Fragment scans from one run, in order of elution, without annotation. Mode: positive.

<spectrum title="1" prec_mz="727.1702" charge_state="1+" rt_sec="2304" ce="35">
<productMz>302.1581 317.1049 359.2138 479.0969 547.2070 565.0577</productMz>
<ab>0.021 1.000 0.085 0.737 0.085 0.160</ab>
</spectrum>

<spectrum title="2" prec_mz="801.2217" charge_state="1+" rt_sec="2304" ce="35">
<productMz>286.0422 301.0961</productMz>
<ab>0.098 1.000</ab>
</spectrum>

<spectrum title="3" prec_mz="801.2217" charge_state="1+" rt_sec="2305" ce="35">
<productMz>286.0817 301.1008 302.1329</productMz>
<ab>0.092 1.000 0.142</ab>
</spectrum>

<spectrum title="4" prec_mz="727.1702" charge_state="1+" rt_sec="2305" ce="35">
<productMz>302.1041 317.1102 318.1211 319.1562 359.1689 360.2624 361.3176 401.3222 426.1282 434.8049 462.4951 463.1623 479.1602 480.1296 481.1406 523.2368 530.1498 531.5632 547.9876 565.1292 566.2640 567.2258 597.5748 649.6216 653.4572 691.0540 710.4116 711.2528</productMz>
<ab>0.029 1.000 0.645 0.372 0.043 0.057 0.065 0.029 0.024 0.023 0.025 0.021 0.354 0.619 0.559 0.038 0.022 0.030 0.051 0.080 0.189 0.126 0.024 0.031 0.026 0.023 0.148 0.058</ab>
</spectrum>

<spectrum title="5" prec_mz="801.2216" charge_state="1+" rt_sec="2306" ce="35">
<productMz>258.0940 286.0471 287.1824 301.1480 302.1413 303.1288</productMz>
<ab>0.027 0.100 0.056 1.000 0.680 0.074</ab>
</spectrum>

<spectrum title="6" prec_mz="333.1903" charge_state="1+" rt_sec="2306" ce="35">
<productMz>135.1113 144.9885 146.9884 163.0071 171.1120 181.1751 193.0590 219.1372 227.1109 229.0732 231.1212 233.1614 236.7399 241.1229 243.1100 247.0877 249.2112 261.1057 273.1164 279.0590 284.2310 287.0718 288.9375 297.1479 303.0593 305.0178 315.1290 323.7474</productMz>
<ab>0.116 0.058 0.030 0.058 0.029 0.044 0.047 0.027 0.045 0.311 0.067 0.045 0.055 0.041 0.096 0.036 0.039 0.185 0.057 0.165 0.046 0.076 0.053 0.354 0.035 0.089 1.000 0.062</ab>
</spectrum>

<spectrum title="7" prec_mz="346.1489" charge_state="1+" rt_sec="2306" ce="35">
<productMz>163.0053 166.9774 292.9719 327.2535 328.8380</productMz>
<ab>0.024 0.082 0.037 0.035 1.000</ab>
</spectrum>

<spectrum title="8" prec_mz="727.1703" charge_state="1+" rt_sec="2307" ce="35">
<productMz>302.0601 303.3300 317.0769 318.1678 319.1116 359.1884 360.2048 361.2578 450.1240 479.1722 480.1757 481.1381 547.2151 548.1874 549.1658 564.8078 565.6693 566.3583 567.1752 710.2955 711.3757</productMz>
<ab>0.030 0.026 1.000 0.805 0.147 0.044 0.073 0.023 0.021 0.500 0.949 0.242 0.035 0.040 0.029 0.071 0.166 0.124 0.077 0.092 0.079</ab>
</spectrum>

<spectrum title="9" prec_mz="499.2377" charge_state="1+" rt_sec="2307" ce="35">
<productMz>179.1431 203.0268 247.0663 275.0773 276.7671 277.9407 288.2181 300.8582 306.1822 307.2405 308.2029 322.3527 338.3433 353.2607 354.0876 399.9290 412.1696 413.1951 418.7906 438.3139 453.9984 456.1593 464.1047 470.2182 478.7753 481.3419 482.2314 490.9793</productMz>
<ab>0.079 0.072 0.084 0.101 0.109 0.182 0.063 0.133 0.090 0.095 0.238 0.119 0.161 0.159 0.099 0.112 0.143 0.125 0.238 0.119 0.103 0.118 0.109 0.068 0.123 0.143 1.000 0.398</ab>
</spectrum>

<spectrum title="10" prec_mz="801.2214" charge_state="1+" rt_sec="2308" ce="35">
<productMz>258.0846 286.0879 287.0744 301.1212 302.1273 303.1150</productMz>
<ab>0.026 0.083 0.055 1.000 0.641 0.065</ab>
</spectrum>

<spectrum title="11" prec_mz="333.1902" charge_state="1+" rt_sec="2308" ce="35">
<productMz>135.0942 144.9599 151.1694 163.0335 177.1470 193.0849 200.9573 219.1429 229.1088 231.1486 235.0351 243.1592 249.0675 261.1946 263.0942 266.9437 273.1244 279.1712 284.2635 285.0037 287.1735 289.0982 297.0188 315.1582</productMz>
<ab>0.140 0.046 0.028 0.038 0.032 0.024 0.025 0.029 0.123 0.044 0.021 0.052 0.062 0.139 0.027 0.021 0.036 0.332 0.053 0.027 0.045 0.031 0.615 1.000</ab>
</spectrum>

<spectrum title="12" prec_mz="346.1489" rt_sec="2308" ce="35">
<productMz>162.8732 166.8461 292.9302 327.2931 328.2213 328.8673</productMz>
<ab>0.036 0.099 0.031 0.033 0.108 1.000</ab>
</spectrum>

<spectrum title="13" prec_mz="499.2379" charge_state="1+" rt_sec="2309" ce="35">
<productMz>247.7590 277.0331 278.0295 298.2847 306.2006 307.2537 308.1903 320.8879 322.1337 323.1859 334.1195 336.3439 338.2909 354.0540 356.1458 400.0486 411.2130 412.0718 413.2619 425.1546 434.2673 456.2651 456.9031 464.2255 482.2953 483.0342 486.4433 491.1068</productMz>
<ab>0.136 0.287 0.187 0.155 0.181 0.119 0.370 0.133 0.142 0.271 0.120 0.181 0.400 0.295 0.167 0.126 0.125 0.121 0.148 0.155 0.195 0.186 0.165 0.282 1.000 0.244 0.120 0.384</ab>
</spectrum>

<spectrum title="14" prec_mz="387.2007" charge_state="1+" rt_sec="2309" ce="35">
<productMz>136.9733 208.0070 225.2805 226.1768 248.1940 253.1975 266.1874 267.1801 268.1457 288.2906 291.2868 298.6964 299.3171 308.2977 309.9199 311.9270 322.0977 327.9489 329.1910 342.2663 344.2877 352.1442 356.3826 370.1504 371.0918 379.1475</productMz>
<ab>0.022 0.134 0.086 0.207 0.055 0.026 0.027 0.054 0.064 0.058 0.028 0.026 0.032 0.032 0.036 0.029 0.031 0.035 0.040 0.026 0.041 0.070 0.033 1.000 0.044 0.057</ab>
</spectrum>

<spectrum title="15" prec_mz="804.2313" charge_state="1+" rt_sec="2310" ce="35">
<productMz>258.0824 259.0957 286.0948 287.0728 288.1857 301.1543 302.1664 303.1172 304.1342</productMz>
<ab>0.022 0.021 0.098 0.072 0.042 1.000 0.819 0.493 0.048</ab>
</spectrum>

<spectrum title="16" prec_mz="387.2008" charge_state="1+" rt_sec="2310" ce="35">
<productMz>126.8726 149.1592 208.1409 225.0696 226.1241 267.2113 268.0426 284.0154 288.2914 290.1793 296.8981 308.1855 316.0167 325.1900 328.3621 330.3455 331.4073 338.2198 341.3348 344.2774 352.0633 353.2003 354.2480 360.2005 370.1877 371.2570 373.8531 379.1809</productMz>
<ab>0.044 0.034 0.101 0.229 0.381 0.100 0.078 0.074 0.055 0.031 0.057 0.024 0.028 0.026 0.084 0.039 0.025 0.025 0.050 0.118 0.076 0.046 0.024 0.041 1.000 0.108 0.047 0.083</ab>
</spectrum>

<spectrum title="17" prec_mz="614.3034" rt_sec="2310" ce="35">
<productMz>190.9485 249.1904 260.2372 276.1804 331.1099 348.0947 372.0917 391.1081 392.1492 427.3586 435.2241 442.9589 450.4186 452.2145 454.2587 481.3381 482.3484 493.0060 540.5429 549.6701 552.2510 553.8915 570.3951 578.6137 584.2850 595.4682 596.3179 604.9139</productMz>
<ab>0.179 0.144 0.137 0.131 0.195 0.155 0.195 0.360 0.230 0.146 0.152 0.177 0.218 0.327 0.278 0.138 0.486 0.270 0.180 0.196 0.129 0.216 0.233 0.228 0.183 0.643 1.000 0.137</ab>
</spectrum>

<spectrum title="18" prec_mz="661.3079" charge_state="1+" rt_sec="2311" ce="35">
<productMz>277.0659 285.2259 303.1952 337.7616 390.9183 438.3936 475.2703 495.2043 498.4775 522.5922 524.3958 539.1951 540.5880 552.7009 557.5085 566.8646 572.8410 574.6081 586.4866 601.3682 615.1627 617.4146 628.6605 630.2634 634.2202 642.5337 643.5043 644.3837</productMz>
<ab>0.222 0.275 0.144 0.153 0.148 0.132 0.292 0.270 0.354 0.222 0.304 0.260 0.201 0.250 0.162 0.126 0.213 0.104 0.116 0.109 0.172 0.266 0.111 0.319 0.108 1.000 0.463 0.148</ab>
</spectrum>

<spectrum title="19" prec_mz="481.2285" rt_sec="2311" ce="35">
<productMz>174.0661 177.0138 269.0762 283.2537 291.0992 300.8532 305.2156 314.8478 317.1785 318.0418 319.1606 331.2893 333.2444 356.9971 377.1996 379.2655 406.6816 409.2446 415.6933 420.5055 435.3483 437.2224 439.8188 445.1568 458.4615 463.2688 471.7083 472.4396</productMz>
<ab>0.041 0.041 0.052 0.092 0.041 0.081 0.083 0.134 0.217 0.242 0.722 0.084 0.102 0.062 0.081 0.048 0.042 0.037 0.074 0.053 0.067 0.593 0.065 0.810 0.053 1.000 0.047 0.093</ab>
</spectrum>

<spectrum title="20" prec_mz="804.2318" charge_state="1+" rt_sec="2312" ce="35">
<productMz>258.0606 259.2005 286.0907 287.1185 288.1703 301.1131 302.1697 303.1318 304.1999</productMz>
<ab>0.037 0.023 0.082 0.087 0.047 1.000 0.939 0.521 0.087</ab>
</spectrum>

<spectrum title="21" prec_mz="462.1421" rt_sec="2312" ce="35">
<productMz>210.9869 213.1316 214.1688 282.7766 300.0515 444.3304</productMz>
<ab>0.168 0.029 0.020 0.021 1.000 0.022</ab>
</spectrum>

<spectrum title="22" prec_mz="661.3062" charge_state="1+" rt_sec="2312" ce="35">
<productMz>299.1748 375.3347 451.2035 463.2950 472.6622 479.8352 485.3704 493.3915 498.3841 499.4360 514.0733 517.4850 529.4169 545.3146 551.6714 561.0550 581.5014 584.5305 585.3636 613.0251 617.5574 631.6658 640.5640 643.2963 644.5180 645.9777 650.6583 651.9517</productMz>
<ab>0.322 0.343 0.742 0.356 0.734 0.248 0.506 0.297 0.622 0.782 0.240 0.552 0.399 0.235 0.512 0.307 0.421 0.278 0.387 0.831 0.592 0.971 0.353 0.329 0.629 0.268 0.387 1.000</ab>
</spectrum>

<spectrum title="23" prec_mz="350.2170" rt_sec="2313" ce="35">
<productMz>185.0598 189.0106 206.1192 215.1571 216.0410 221.0077 221.9532 228.1596 245.1865 260.1076 261.8303 268.9765 296.2899 302.1135 304.1877 305.0508 306.0764 307.1198 312.7091 314.2973 315.2954 317.3588 320.1892 322.2618 328.3928 332.1858 333.2472 340.8369</productMz>
<ab>0.408 0.696 0.047 0.151 0.102 0.035 0.052 0.036 0.041 0.041 0.036 0.036 0.044 0.068 0.224 0.072 0.083 0.064 0.052 0.140 0.045 0.074 0.042 0.042 0.061 1.000 0.428 0.075</ab>
</spectrum>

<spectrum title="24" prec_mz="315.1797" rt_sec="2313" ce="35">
<productMz>108.8856 135.1443 152.9603 171.1500 191.1485 201.1117 211.0114 227.1300 231.2865 241.0550 244.1785 249.2682 253.2258 255.1402 257.1631 261.0826 269.2880 271.1780 272.2817 273.3156 279.1508 285.1525 286.9707 290.8382 297.2584 298.2703 300.1039 305.9159</productMz>
<ab>0.058 0.081 0.096 0.055 0.064 0.040 0.041 0.052 0.054 0.061 0.104 0.052 0.116 0.185 0.162 0.137 0.182 0.337 0.100 0.074 0.403 0.080 0.321 0.051 1.000 0.063 0.175 0.111</ab>
</spectrum>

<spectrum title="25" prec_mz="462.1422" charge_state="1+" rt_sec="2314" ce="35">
<productMz>211.0208 212.9986 300.0512 373.0710 443.9716</productMz>
<ab>0.182 0.023 1.000 0.026 0.041</ab>
</spectrum>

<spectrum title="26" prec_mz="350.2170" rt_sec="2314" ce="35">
<productMz>184.9667 189.0772 193.1498 200.9265 203.0044 210.0969 215.0372 216.0337 248.1044 263.1517 269.2913 286.0254 287.9744 289.1647 290.0163 294.3290 304.1121 306.1722 307.1074 308.1809 314.1108 317.6694 320.2411 322.1246 323.1557 332.0247 333.2052 340.9375</productMz>
<ab>0.246 0.545 0.063 0.055 0.044 0.040 0.095 0.093 0.054 0.038 0.049 0.072 0.158 0.042 0.205 0.034 0.156 0.311 0.050 0.034 0.156 0.035 0.066 0.058 0.031 1.000 0.361 0.177</ab>
</spectrum>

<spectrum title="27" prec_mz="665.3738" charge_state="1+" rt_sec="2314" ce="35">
<productMz>306.1374 317.2070 339.2270 385.3141 417.3926 424.9673 437.7476 443.3884 451.7849 455.3547 469.1791 469.8278 480.8599 485.0093 489.3210 501.1151 503.0290 518.3146 527.3451 535.4910 544.1601 550.3294 610.9330 616.0590 617.2453 621.4222 647.4153 654.0897</productMz>
<ab>0.077 0.052 0.048 0.064 0.097 0.049 0.044 0.218 0.124 0.100 0.061 0.059 0.082 0.058 0.183 0.048 0.182 0.051 0.053 0.117 0.044 0.083 0.089 0.050 0.058 0.147 1.000 0.090</ab>
</spectrum>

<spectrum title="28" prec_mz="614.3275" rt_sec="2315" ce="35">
<productMz>276.2727 311.1982 337.3530 356.1967 366.2250 371.2092 391.3577 391.9899 420.0209 438.2762 450.3105 452.3104 454.2631 458.9763 470.1005 481.4994 482.3356 493.5647 532.1403 537.5522 547.6281 554.4070 567.2993 568.1288 578.2255 596.1979 601.7447 602.5033</productMz>
<ab>0.206 0.124 0.133 0.133 0.130 0.138 0.154 0.268 0.155 0.151 0.193 0.334 0.237 0.141 0.271 0.128 0.605 0.151 0.174 0.130 0.142 0.288 0.128 0.143 0.378 1.000 0.328 0.142</ab>
</spectrum>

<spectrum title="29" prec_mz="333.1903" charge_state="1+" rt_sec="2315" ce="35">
<productMz>119.9298 135.9436 145.1248 163.1513 166.0436 198.0686 221.1830 244.0085 248.1740 256.3223 262.1255 270.1980 271.1064 272.2128 276.9141 280.2274 282.1611 285.7552 287.9832 289.2013 290.1139 298.1474 304.0356 306.3602 311.6864 313.0557 316.2402 317.0340</productMz>
<ab>0.084 0.078 0.075 0.038 0.028 0.097 0.041 0.053 0.052 0.030 0.337 0.059 0.051 0.039 0.030 0.422 0.062 0.029 0.139 0.038 0.049 0.512 0.045 0.049 0.028 0.033 1.000 0.039</ab>
</spectrum>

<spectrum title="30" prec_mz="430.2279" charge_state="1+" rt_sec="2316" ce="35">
<productMz>182.1198 250.2887 250.9556 259.1337 279.9233 280.8762 294.9425 384.1660 411.2473 412.2645 413.0161</productMz>
<ab>0.033 0.061 0.183 0.034 0.091 1.000 0.089 0.030 0.050 0.173 0.056</ab>
</spectrum>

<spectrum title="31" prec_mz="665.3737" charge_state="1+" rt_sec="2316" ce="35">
<productMz>239.0953 317.1337 334.2388 337.2687 364.1188 435.0849 440.0880 443.0312 467.2330 480.8994 484.5842 485.2427 489.8387 503.5089 509.5014 510.2238 520.4470 579.5414 599.9047 603.5498 615.3864 616.3317 618.9316 621.3489 625.4066 635.2512 647.3806 655.3350</productMz>
<ab>0.075 0.120 0.058 0.116 0.057 0.068 0.055 0.334 0.063 0.153 0.099 0.058 0.074 0.089 0.087 0.097 0.060 0.097 0.144 0.126 0.102 0.094 0.063 0.247 0.149 0.089 1.000 0.086</ab>
</spectrum>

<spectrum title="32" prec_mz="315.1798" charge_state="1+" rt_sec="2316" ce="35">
<productMz>108.9878 135.1726 137.0701 145.0121 152.8771 161.0871 177.1065 191.0744 195.1221 200.9832 231.1088 237.2447 241.2832 242.7485 249.1037 255.0414 256.2632 260.9230 269.1308 271.1385 273.2274 279.1492 285.2783 287.2516 297.2950 298.2997 300.1825 301.3702</productMz>
<ab>0.070 0.079 0.081 0.079 0.043 0.049 0.089 0.066 0.045 0.067 0.050 0.053 0.044 0.045 0.058 0.081 0.099 0.102 0.089 0.209 0.058 0.220 0.052 0.383 1.000 0.051 0.180 0.057</ab>
</spectrum>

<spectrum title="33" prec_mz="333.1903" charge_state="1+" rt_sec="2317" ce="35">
<productMz>120.0543 126.8796 135.1046 136.1251 144.9453 146.0503 163.9970 219.9388 223.1764 231.9935 233.0451 238.1435 244.0320 250.2284 260.9453 262.2206 269.9904 274.1903 280.2855 285.3391 288.1716 290.0655 292.3561 298.3053 306.1909 307.2818 316.1153 317.2173</productMz>
<ab>0.070 0.032 0.090 0.138 0.096 0.081 0.048 0.047 0.030 0.030 0.036 0.040 0.048 0.138 0.151 0.200 0.033 0.041 0.377 0.058 0.220 0.051 0.038 0.373 0.056 0.042 1.000 0.034</ab>
</spectrum>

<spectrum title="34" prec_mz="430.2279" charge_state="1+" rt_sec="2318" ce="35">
<productMz>182.0211 250.7727 258.9078 280.0212 280.9427 295.1008 411.3335 412.1643 412.7909</productMz>
<ab>0.022 0.247 0.045 0.169 1.000 0.063 0.037 0.055 0.105</ab>
</spectrum>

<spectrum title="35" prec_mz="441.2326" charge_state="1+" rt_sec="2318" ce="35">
<productMz>146.8835 203.2417 261.1232 276.1511 279.1451 288.2050 294.9014 309.2534 320.9645 341.2268 350.8514 352.3510 357.2906 359.3138 379.3236 381.1336 384.9373 387.1585 393.1400 394.9301 396.0603 397.1950 405.3242 406.2433 422.3624 423.2732 424.3005 431.1905</productMz>
<ab>0.361 0.091 0.081 0.109 0.279 0.124 0.106 0.291 0.156 0.084 0.121 0.083 0.093 0.105 0.109 0.366 0.085 0.084 0.089 0.144 0.193 0.189 0.363 0.132 0.822 1.000 0.180 0.164</ab>
</spectrum>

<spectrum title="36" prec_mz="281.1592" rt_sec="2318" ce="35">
<productMz>119.0614 127.0630 134.1264 147.1300 147.9825 150.9891 165.1244 171.2022 192.8783 207.0858 217.1856 218.8298 221.1450 222.9466 225.0995 233.0359 235.0284 236.9882 238.2105 239.0861 245.2171 253.2101 261.1958 263.1027 265.0996 266.0577 267.3312 272.3344</productMz>
<ab>0.206 0.056 0.036 0.068 0.063 0.037 0.069 0.062 0.070 0.088 0.051 0.082 0.094 0.095 0.088 0.038 0.172 0.094 0.097 0.121 0.173 0.325 0.054 1.000 0.038 0.088 0.037 0.048</ab>
</spectrum>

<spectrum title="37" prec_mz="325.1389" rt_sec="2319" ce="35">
<productMz>191.1069 268.1396 269.1910 307.1608</productMz>
<ab>0.125 0.241 0.087 1.000</ab>
</spectrum>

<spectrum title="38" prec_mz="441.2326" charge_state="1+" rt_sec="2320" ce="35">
<productMz>129.1170 146.9877 192.9709 213.0340 236.1289 276.0594 279.0180 295.1012 308.1417 309.0707 315.1786 319.1553 321.2369 337.1645 341.0753 350.1056 350.7851 381.1994 382.4541 384.9833 395.3568 396.2253 397.2542 405.0713 406.1753 422.1179 423.2411 424.3819</productMz>
<ab>0.082 0.338 0.216 0.061 0.054 0.123 0.223 0.066 0.233 0.437 0.076 0.060 0.120 0.099 0.103 0.085 0.055 0.310 0.097 0.053 0.076 0.201 0.174 0.445 0.059 0.628 1.000 0.101</ab>
</spectrum>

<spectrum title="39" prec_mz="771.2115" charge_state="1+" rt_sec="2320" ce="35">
<productMz>229.1057 230.1289 257.1042 258.1482 268.0438 271.1537 286.1462 301.0997</productMz>
<ab>0.034 0.032 0.025 0.061 0.025 0.241 0.123 1.000</ab>
</spectrum>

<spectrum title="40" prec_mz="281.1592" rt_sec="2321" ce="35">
<productMz>119.0002 126.9961 137.0638 139.1663 146.8542 148.9902 158.0545 169.1548 171.0833 173.1769 181.0163 189.0943 217.1982 221.1089 225.2107 234.9425 237.1320 239.1890 245.1844 248.9997 250.8126 253.1498 259.2905 262.2026 263.1851 265.1348 266.1937 271.9579</productMz>
<ab>0.297 0.071 0.051 0.040 0.156 0.058 0.040 0.053 0.038 0.043 0.040 0.081 0.132 0.043 0.044 0.179 0.190 0.084 0.076 0.160 0.093 0.290 0.083 0.079 1.000 0.098 0.088 0.150</ab>
</spectrum>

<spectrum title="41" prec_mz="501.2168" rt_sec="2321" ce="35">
<productMz>233.1606 276.8960 278.8790 290.8638 300.9062 322.6531 332.0781 337.1760 339.2248 355.0147 367.1459 369.0750 379.0331 399.0893 400.9077 414.4873 434.9384 441.4931 457.2552 464.5569 465.3900 469.2747 482.1769 483.2692 484.4181 485.1645 486.2229 492.2216</productMz>
<ab>0.104 0.135 0.234 0.221 0.154 0.143 0.196 0.147 0.318 0.144 0.148 0.275 0.359 0.100 0.550 0.103 0.119 0.151 0.356 0.207 0.168 0.115 0.253 1.000 0.162 0.198 0.164 0.103</ab>
</spectrum>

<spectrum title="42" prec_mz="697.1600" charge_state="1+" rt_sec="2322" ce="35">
<productMz>287.1777 329.0463 449.1398 521.3237 535.1545 565.2120 576.8554 591.3184 649.4600 664.2596 665.3277 668.4620 678.3127 679.3134</productMz>
<ab>0.977 0.029 0.190 0.107 1.000 0.063 0.022 0.025 0.032 0.020 0.169 0.032 0.156 0.323</ab>
</spectrum>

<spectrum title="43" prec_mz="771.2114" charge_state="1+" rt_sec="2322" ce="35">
<productMz>229.0526 230.1205 257.0429 258.0854 268.0454 271.1964 286.1745 301.1100</productMz>
<ab>0.043 0.022 0.022 0.064 0.036 0.129 0.110 1.000</ab>
</spectrum>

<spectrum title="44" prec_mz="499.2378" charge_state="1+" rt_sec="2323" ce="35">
<productMz>253.0012 276.8906 279.0528 300.9463 308.1600 309.2010 321.3569 326.0367 332.8616 339.2898 343.2056 345.2231 351.2001 355.0147 367.2469 369.2891 400.9161 425.0544 438.3625 441.1369 454.8904 457.3078 464.3091 465.1905 473.3772 482.3926 483.3716 492.3991</productMz>
<ab>0.085 0.156 0.108 0.219 0.082 0.063 0.195 0.072 0.117 0.107 0.078 0.077 0.164 0.244 0.090 0.117 0.244 0.191 0.107 0.067 0.109 0.316 0.092 0.163 0.072 0.232 1.000 0.126</ab>
</spectrum>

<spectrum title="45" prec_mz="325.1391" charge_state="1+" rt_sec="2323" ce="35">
<productMz>191.1363 268.1866 269.2008 307.1601</productMz>
<ab>0.140 0.240 0.066 1.000</ab>
</spectrum>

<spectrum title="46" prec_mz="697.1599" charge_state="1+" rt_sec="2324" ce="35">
<productMz>287.1224 288.2153 317.0114 342.2626 347.3202 449.2121 450.0311 521.3764 522.4344 524.4413 535.2757 536.2508 543.8760 549.2713 565.2339 576.6914 609.5654 613.7330 623.3414 635.2847 648.3813 649.5546 650.5359 653.3480 665.4242 666.5355 679.4752 680.2899</productMz>
<ab>1.000 0.380 0.055 0.069 0.052 0.085 0.141 0.300 0.146 0.064 0.735 0.381 0.064 0.063 0.057 0.172 0.082 0.109 0.204 0.067 0.053 0.187 0.081 0.078 0.627 0.124 0.314 0.311</ab>
</spectrum>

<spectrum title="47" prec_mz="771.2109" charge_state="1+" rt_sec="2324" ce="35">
<productMz>229.0294 230.0614 257.2208 258.1463 268.0565 271.0673 286.0909 301.1061 302.1044</productMz>
<ab>0.036 0.036 0.035 0.069 0.033 0.072 0.189 1.000 0.191</ab>
</spectrum>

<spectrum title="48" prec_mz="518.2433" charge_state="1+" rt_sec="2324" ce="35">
<productMz>163.0812 201.0612 206.9627 320.9547 324.2710 324.9016 337.9811 339.0095 356.2889 387.2828 396.3197 435.1658 437.1197 455.3710 474.3400 480.7554 482.1344 495.3580 500.5502 501.5208</productMz>
<ab>1.000 0.022 0.061 0.075 0.043 0.024 0.057 0.107 0.141 0.022 0.023 0.032 0.021 0.036 0.042 0.038 0.025 0.021 0.608 0.053</ab>
</spectrum>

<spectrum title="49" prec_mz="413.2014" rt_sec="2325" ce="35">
<productMz>201.0657 207.1298 233.0371 240.1750 246.1827 247.1141 251.0742 271.3038 280.8361 291.1669 295.1436 309.2249 325.0063 338.1911 349.3342 352.8857 355.2632 367.0438 368.1530 369.1474 372.0855 377.6536 378.2985 385.2362 394.4492 395.2187 396.8575 404.1057</productMz>
<ab>0.048 0.091 0.246 0.078 0.054 0.064 0.319 0.074 0.119 0.077 0.054 0.053 0.065 0.063 0.064 0.068 0.057 0.134 0.098 0.114 0.080 0.069 0.107 0.055 0.114 1.000 0.062 0.271</ab>
</spectrum>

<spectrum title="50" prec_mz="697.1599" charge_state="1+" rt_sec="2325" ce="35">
<productMz>287.1366 288.0881 289.1581 305.2163 339.2097 373.2980 385.1475 450.4449 451.4045 457.4016 485.2288 522.3405 536.1788 537.2452 548.1446 565.7081 566.4368 567.5019 583.5988 648.3656 650.3890 655.2781 666.4175 669.5377 677.3622 680.2971 681.3536 684.5921</productMz>
<ab>0.301 0.264 0.203 0.069 0.068 0.096 0.148 0.079 0.078 0.106 0.090 0.092 0.556 0.235 0.072 0.129 0.111 0.148 0.098 0.141 0.109 0.215 0.231 0.080 0.226 1.000 0.375 0.071</ab>
</spectrum>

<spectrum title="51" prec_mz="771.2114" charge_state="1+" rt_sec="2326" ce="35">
<productMz>229.0779 230.0654 257.1040 258.0883 268.1495 271.1054 286.1413 301.1386 302.1371</productMz>
<ab>0.037 0.031 0.032 0.076 0.033 0.052 0.180 1.000 0.231</ab>
</spectrum>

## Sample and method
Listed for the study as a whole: Petroselinum crispum, blank sample
Acquired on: LTQ-FT (Thermo Fisher Scientific)
Run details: treatment: cultivation shelf grown; cultivar: Paramount; organism: Petroselinum crispum
Dataset: LC-MS analysis of parsley
Repository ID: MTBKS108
